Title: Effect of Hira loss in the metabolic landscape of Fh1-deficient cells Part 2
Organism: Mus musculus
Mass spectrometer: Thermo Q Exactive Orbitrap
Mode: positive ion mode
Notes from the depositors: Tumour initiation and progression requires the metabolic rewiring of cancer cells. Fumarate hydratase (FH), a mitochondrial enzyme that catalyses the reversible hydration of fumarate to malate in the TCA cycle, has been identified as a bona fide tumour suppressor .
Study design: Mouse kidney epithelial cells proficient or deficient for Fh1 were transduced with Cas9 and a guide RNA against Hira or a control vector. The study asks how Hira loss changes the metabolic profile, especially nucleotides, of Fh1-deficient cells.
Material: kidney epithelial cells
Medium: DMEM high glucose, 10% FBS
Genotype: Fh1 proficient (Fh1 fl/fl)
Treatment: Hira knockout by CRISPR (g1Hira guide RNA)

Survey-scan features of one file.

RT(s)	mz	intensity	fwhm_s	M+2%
112	218.138	1.7e6	10	-
112	146.165	1.7e6	25	-
118	185.128	1.8e6	46	-
126	123.055	4.1e6	34	-
134	170.081	3.9e6	14	-
153	400.244	1.2e6	54	-
157	124.087	2.9e7	9	-
157	522.355	1.2e6	9	-
157	302.305	1.1e6	9	-
158	134.081	7.7e6	5	-
158	496.340	3.1e6	6	-
158	494.324	1.5e6	5	-
158	144.982	1.4e6	11	-
160	298.097	8.6e7	5	4
160	123.055	3.6e7	5	-
160	239.139	1.4e7	6	-
160	406.202	1.4e7	9	3
160	118.086	1.3e7	5	-
160	144.065	9.3e6	4	-
160	176.074	6.2e6	5	-
160	229.155	4.7e6	4	-
160	326.378	4.6e6	5	-
160	355.063	4.2e6	4	-
160	228.123	4.0e6	5	-
160	136.062	3.7e6	5	-
160	148.043	2.7e6	4	-
160	210.079	1.8e6	4	-
160	189.123	1.7e6	4	-
160	204.123	1.6e6	5	-
160	202.180	1.4e6	5	-
160	176.038	1.3e6	5	-
161	146.027	2.2e7	4	4
161	185.097	1.8e7	5	-
161	110.065	1.3e7	5	-
161	160.043	2.5e6	5	-
161	246.170	2.3e6	5	-
161	332.331	1.6e6	9	-
161	509.185	1.5e6	6	-
162	271.074	1.2e6	5	-
163	170.081	1.8e8	5	-
163	152.071	1.4e7	5	-
163	104.071	4.7e6	59	-
163	83.060	3.4e6	110	-
163	134.060	2.2e6	5	-
166	304.300	1.9e6	23	-
167	171.113	6.5e6	28	-
170	232.154	2.8e7	9	1
170	130.050	2.3e6	8	-
180	220.118	6.2e7	10	1
180	242.100	6.0e6	10	-
181	134.027	1.2e6	9	-
186	120.081	1.4e6	9	-
193	198.087	4.9e6	10	-
193	173.128	1.6e6	18	-
193	207.113	1.4e6	11	-
198	136.062	2.4e7	10	-
199	210.134	1.8e7	13	1
203	218.138	6.6e6	13	-
203	171.113	6.3e6	19	-
206	227.125	3.2e6	9	-
206	325.154	2.7e6	11	5
208	114.066	6.6e7	11	-
213	114.055	2.0e6	11	-
215	171.113	1.1e7	30	-
215	131.049	1.7e6	5	-
215	149.060	1.6e6	5	-
215	114.091	1.3e6	24	-
216	166.078	1.8e6	6	-
219	166.086	3.0e8	11	-
219	120.081	1.2e8	11	-
219	103.054	9.6e6	9	-
219	234.077	8.0e6	24	5
219	118.065	2.4e6	11	25
219	144.081	1.8e6	11	-
220	207.113	2.9e6	14	-
220	131.049	2.4e6	7	-
220	104.071	2.4e6	10	-
220	190.086	2.0e6	12	-
220	404.218	1.5e6	16	-
220	107.049	1.5e6	12	-
220	250.051	1.3e6	24	-
220	203.103	1.3e6	15	-
220	167.083	1.1e6	12	-
221	83.060	2.6e6	29	-
221	166.092	1.4e6	12	-
223	132.102	2.9e6	11	-
226	445.165	2.8e6	24	-
229	114.091	1.2e6	23	-
231	191.085	1.5e6	13	5
233	104.071	3.8e6	29	-
238	137.046	1.6e6	11	-
239	86.096	2.7e6	8	-
239	130.050	2.5e6	16	-
242	171.113	7.6e6	9	-
247	130.050	3.1e6	11	-
247	112.051	1.5e6	14	-
248	86.096	2.7e7	11	-
253	173.128	3.3e6	18	-
254	132.102	2.3e8	16	-
254	171.113	1.0e7	14	-
254	130.050	3.5e6	5	-
254	241.079	1.5e6	14	-
255	86.096	2.9e7	10	-
255	133.105	1.5e7	10	1
257	219.097	2.9e6	20	-
259	171.113	9.4e6	18	-
260	204.123	1.8e7	18	1
262	130.050	5.4e6	9	-
266	162.076	7.3e6	15	1
266	104.071	3.8e6	23	-
273	86.096	2.1e7	10	-
274	118.086	1.2e8	18	-
276	150.058	3.7e6	6	-
278	86.096	2.9e7	8	-
278	171.113	1.0e7	16	-
278	133.032	2.3e6	6	-
278	132.098	1.6e6	15	-
279	189.087	4.0e6	23	-
279	83.060	3.1e6	40	-
279	370.233	2.2e6	48	-
279	132.097	1.5e6	18	-
283	152.054	1.7e6	5	-
284	133.032	1.5e7	5	-
288	102.128	1.2e6	57	-
289	150.058	1.3e8	6	-
289	102.055	1.7e6	6	-
292	250.051	1.2e6	136	-
294	150.058	1.7e8	13	5
294	133.032	5.0e7	18	4
294	104.053	1.1e7	18	-
294	171.113	9.6e6	15	-
294	134.035	3.0e6	16	6
294	102.055	2.2e6	6	-
294	148.043	1.2e6	10	-
294	151.058	1.1e6	16	-
296	423.183	1.1e6	97	-
297	445.165	3.4e6	68	-
298	114.091	1.3e6	33	-
298	361.146	1.2e6	20	10
311	104.053	1.8e6	6	-
312	159.092	1.2e6	18	-
316	188.071	1.9e7	18	1
317	205.097	2.7e7	18	1
318	416.185	1.5e6	19	-
321	104.071	3.8e6	34	-
337	104.071	4.5e6	48	-
350	72.081	3.2e6	6	-
354	80.131	2.2e6	6	-
354	166.107	2.0e6	18	-
355	72.081	6.8e6	5	-
356	356.218	1.8e6	26	-
360	171.113	1.1e7	31	-
361	72.081	9.1e6	10	-
361	130.086	1.3e6	13	-
363	118.086	7.5e7	21	1
364	119.090	4.2e6	21	-
364	116.071	2.0e6	6	-
366	125.130	1.3e6	19	-
368	126.136	4.7e7	20	-
368	80.131	7.8e6	19	-
370	72.081	7.5e6	11	-
371	170.092	1.6e7	13	1
371	173.092	1.7e6	35	-
371	124.087	1.5e6	18	-
383	70.065	2.6e6	5	-
384	116.071	2.3e8	8	-
387	131.081	1.7e6	21	-
389	83.060	3.1e6	9	-
390	70.065	5.4e6	8	-
390	327.158	4.8e6	39	-
393	116.071	4.3e8	9	-
394	83.060	3.2e6	20	-
394	157.097	2.5e6	26	-
395	117.074	2.5e7	23	-
395	116.075	2.8e6	24	67
395	116.105	1.4e6	14	-
397	70.065	6.0e6	10	-
397	116.067	3.9e6	21	-
398	116.066	3.6e6	16	-
398	116.037	1.2e6	16	-
402	116.074	1.6e6	25	-
402	116.083	1.3e6	9	-
413	117.074	4.2e6	6	-
417	171.113	7.1e6	28	-
417	170.092	1.8e6	9	-
424	122.081	2.1e6	5	-
433	136.076	2.5e6	9	-
433	170.092	2.2e6	20	-
437	162.112	8.8e6	7	-
437	333.169	6.9e6	19	4
437	165.055	4.0e6	6	-
441	122.081	3.1e7	19	1
441	104.071	4.5e6	22	-
443	190.107	1.9e6	84	-
443	212.118	1.5e6	72	-
447	171.113	7.7e6	14	-
447	102.128	2.5e6	25	-
451	137.079	1.4e6	11	-
453	162.112	2.5e7	24	1
453	104.071	3.4e6	20	-
